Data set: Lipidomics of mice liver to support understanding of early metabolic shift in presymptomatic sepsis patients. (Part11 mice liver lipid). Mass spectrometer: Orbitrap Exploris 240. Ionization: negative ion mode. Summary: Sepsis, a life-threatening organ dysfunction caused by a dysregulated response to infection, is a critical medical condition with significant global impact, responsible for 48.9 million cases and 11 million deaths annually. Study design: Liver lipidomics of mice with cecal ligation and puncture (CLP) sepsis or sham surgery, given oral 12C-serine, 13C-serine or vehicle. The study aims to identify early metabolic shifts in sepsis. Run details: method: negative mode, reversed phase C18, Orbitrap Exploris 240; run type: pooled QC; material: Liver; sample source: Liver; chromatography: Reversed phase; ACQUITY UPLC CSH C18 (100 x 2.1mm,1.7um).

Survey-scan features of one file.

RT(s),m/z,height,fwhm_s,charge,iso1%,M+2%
224,313.078,1.4e8,4,1,22,14
224,239.060,9.3e7,4,-,-,-
224,387.097,6.1e7,4,1,31,19
224,223.028,3.8e7,4,-,-,-
224,719.149,1.6e7,6,1,60,82
224,240.058,1.2e7,4,1,9,4
224,297.047,1.2e7,4,-,-,-
224,241.056,9.8e6,4,-,-,-
224,224.027,4.9e6,4,-,-,-
224,1437.316,3.7e6,5,1,131,-
224,225.025,3.3e6,4,-,-,-
224,865.502,2.9e6,4,1,61,-
225,799.141,2.2e7,10,1,78,55
226,447.064,5.3e6,5,1,41,23
226,357.014,2.8e6,5,1,37,17
226,519.103,2.4e7,5,1,48,36
226,803.139,2.3e6,11,-,-,-
226,565.109,1.8e6,3,-,-,-
227,669.120,4.2e6,4,1,60,47
228,725.121,2.2e6,6,1,60,38
229,808.037,2.1e6,16,1,61,98
232,595.101,4.3e6,4,1,55,39
232,755.115,4.1e6,4,1,64,49
236,715.126,2.6e6,5,1,61,48
241,803.104,1.8e6,5,-,-,-
241,595.101,1.7e7,4,1,57,40
241,721.127,3.3e6,4,1,67,84
241,731.066,1.8e6,4,1,62,59
242,755.115,4.2e6,5,1,63,51
243,817.502,1.8e6,5,1,49,14
247,223.028,1.9e6,5,-,-,-
249,739.156,8.0e6,5,1,58,39
260,671.099,8.2e6,8,1,59,48
262,905.113,5.3e6,7,1,73,64
264,743.139,5.7e7,6,1,71,58
264,803.105,4.0e6,5,1,76,55
264,831.113,2.7e6,8,1,74,66
264,789.144,2.2e6,8,1,67,55
264,202.079,2.2e6,8,1,10,-
266,1187.250,1.9e6,4,-,-,-
266,755.096,1.4e7,6,1,62,46
266,639.128,3.5e6,4,1,58,37
266,727.101,3.2e6,5,1,54,52
266,593.122,2.6e6,4,1,57,38
266,1188.251,2.5e6,3,1,113,78
266,763.992,2.4e6,7,1,49,85
266,1097.201,2.0e6,4,1,107,-
271,206.973,1.7e6,54,-,-,-
277,829.134,2.3e6,6,1,69,56
283,875.158,1.1e7,12,-,-,-
283,202.079,1.1e7,6,1,13,-
283,203.087,3.7e6,6,-,-,-
283,821.187,1.9e6,8,-,-,-
285,239.060,2.4e8,5,-,-,-
285,223.028,1.0e8,6,-,-,-
285,240.059,3.2e7,5,1,8,7
285,387.097,2.5e7,5,1,37,19
285,224.027,1.3e7,5,1,10,7
285,225.025,9.6e6,6,-,-,-
285,829.193,5.5e6,5,1,79,53
285,297.047,4.6e6,5,1,29,-
285,803.196,3.0e8,5,1,74,61
285,313.078,4.4e7,5,1,22,12
285,241.056,2.5e7,5,-,-,-
285,873.159,2.0e7,12,1,78,-
285,793.168,1.7e7,8,1,70,90
285,876.158,6.2e6,12,1,47,22
285,820.186,2.6e6,8,-,-,-
286,884.053,2.4e6,14,1,68,-
286,882.056,2.1e6,14,1,73,-
294,671.099,4.3e7,5,1,62,46
294,743.139,3.8e7,5,1,70,56
294,779.116,3.1e6,5,1,71,102
295,789.144,6.2e7,5,1,69,57
295,905.113,8.7e6,6,1,79,59
295,916.007,1.9e6,5,1,61,49
295,877.114,1.7e6,5,1,89,72
309,695.130,9.1e6,7,1,57,38
315,824.545,2.7e6,6,1,50,13
316,202.079,5.7e6,6,1,11,-
317,743.139,1.6e8,6,1,69,58
317,859.105,1.6e7,8,1,73,61
317,779.115,1.4e7,6,1,78,89
317,789.144,5.1e6,6,1,79,58
317,806.135,8.2e6,8,1,73,57
317,878.032,6.1e6,6,1,68,84
317,870.001,4.8e6,6,1,66,55
317,868.003,4.2e6,6,1,70,-
317,888.063,1.8e6,6,1,63,56
319,857.131,9.6e6,8,1,67,-
320,848.544,2.3e6,6,1,55,17
320,806.497,2.2e6,6,1,58,20
324,931.130,1.9e6,5,1,59,47
324,813.174,9.8e6,7,1,66,48
324,893.155,9.8e6,5,1,87,78
324,803.105,2.7e6,5,1,77,65
324,1009.127,2.0e6,7,1,84,64
331,857.518,7.6e6,6,1,55,15
331,789.144,1.9e6,5,1,61,55
332,857.132,3.9e6,6,1,73,-
332,806.136,2.7e6,5,1,75,60
332,743.139,3.3e7,5,1,72,61
332,859.106,1.4e7,6,1,81,61
332,779.115,4.4e6,5,1,71,85
333,878.032,4.2e6,6,1,66,87
333,868.003,2.1e6,6,1,68,108
333,888.061,1.7e6,6,1,66,56
339,1009.127,3.9e6,7,1,89,71
339,893.155,1.1e7,6,1,81,76
339,874.560,5.7e6,7,1,57,18
339,1007.148,2.8e6,6,1,79,-
341,883.534,4.7e6,6,1,53,16
341,206.973,2.9e6,31,1,6,2
342,760.492,2.8e6,6,1,46,13
342,833.518,2.5e6,6,1,44,13
343,824.544,2.1e6,8,1,48,15
343,789.144,2.0e6,5,1,76,56
345,829.115,3.3e6,6,1,64,57
345,863.162,2.7e6,5,1,78,73
349,893.156,1.5e7,6,1,81,77
349,1009.124,6.4e6,7,1,88,77
349,803.105,5.1e6,6,1,81,69
349,1007.148,2.3e6,8,1,85,-
349,929.132,2.1e6,8,1,85,108
349,956.151,1.7e6,7,1,80,71
352,769.148,4.1e6,5,1,62,46
357,806.135,3.1e6,7,1,74,63
357,789.144,3.5e7,7,1,72,60
357,743.139,3.1e7,7,1,71,59
357,859.105,1.5e7,7,1,76,66
357,779.116,1.0e7,7,1,69,90
357,800.544,8.2e6,12,1,49,15
358,857.131,9.3e6,7,1,74,-
358,878.032,2.8e6,7,1,66,83
358,870.001,2.7e6,7,1,63,48
358,868.003,2.2e6,7,1,83,-
362,845.146,5.0e6,4,1,74,50
363,786.507,3.9e6,7,1,50,15
363,864.070,1.8e6,3,1,63,69
363,850.560,8.2e6,7,1,64,15
363,797.165,6.5e6,5,1,61,49
363,719.149,2.8e6,5,-,-,-
363,721.147,2.4e6,5,1,47,40
363,720.149,2.1e6,5,-,-,-
363,746.171,1.8e6,3,1,74,62
364,593.122,5.1e6,6,1,55,37
364,824.544,3.3e6,7,1,63,17
365,729.178,1.6e8,6,1,66,50
365,521.082,2.2e7,6,1,44,31
365,611.132,1.5e7,6,1,60,39
365,683.172,1.7e6,4,1,62,-
367,951.176,3.8e6,12,-,-,-
367,202.079,1.0e7,8,1,11,-
367,387.097,6.3e6,7,1,40,-
367,903.211,4.4e6,7,1,75,73
367,736.492,2.3e6,7,1,57,-
367,298.047,1.8e6,6,-,-,-
368,877.215,2.7e8,7,1,81,71
368,239.060,1.7e8,6,-,-,-
368,313.078,7.5e7,7,1,23,13
368,240.059,2.2e7,6,1,9,5
368,241.056,1.7e7,7,-,-,-
368,224.027,1.1e7,6,1,9,-
368,297.047,8.8e6,6,-,-,-
368,894.206,4.0e6,8,1,83,67
369,223.028,8.1e7,7,-,-,-
369,947.178,2.1e7,12,1,78,71
369,867.187,1.6e7,8,1,81,102
369,225.025,7.5e6,6,-,-,-
369,203.087,2.3e6,8,-,-,-
369,952.175,1.7e6,12,-,-,-
369,893.155,7.0e6,7,1,76,69
369,939.161,3.2e6,7,1,76,73
369,803.105,1.8e6,7,1,79,68
373,958.072,2.2e6,14,1,90,-
373,956.072,2.0e6,9,1,75,-
373,968.101,1.8e6,6,-,-,-
373,966.104,1.8e6,5,-,-,-
376,683.172,4.8e7,7,1,61,50
376,719.149,2.0e7,9,1,71,82
376,611.133,6.3e6,7,1,55,38
376,746.168,5.2e6,9,1,64,63
377,729.178,2.6e8,7,1,66,52
377,593.122,1.1e8,7,1,57,39
377,521.082,8.6e6,7,1,47,33
377,639.128,2.1e6,7,1,48,44
378,797.165,1.1e7,9,1,67,-
378,1369.351,2.6e6,6,1,83,53
378,1367.351,1.9e6,6,1,95,-
378,826.560,1.6e7,8,1,52,16
378,799.143,1.1e7,7,1,70,62
378,894.547,1.7e6,8,1,57,19
379,818.066,4.0e6,5,1,72,71
379,727.108,3.4e6,7,1,75,71
379,829.096,2.1e6,4,1,66,-
379,810.034,2.0e6,5,1,58,45
380,893.155,4.0e6,7,1,81,72
380,828.095,2.2e6,5,-,-,-
380,817.157,6.8e6,7,1,76,73
382,933.125,1.8e6,10,1,94,65
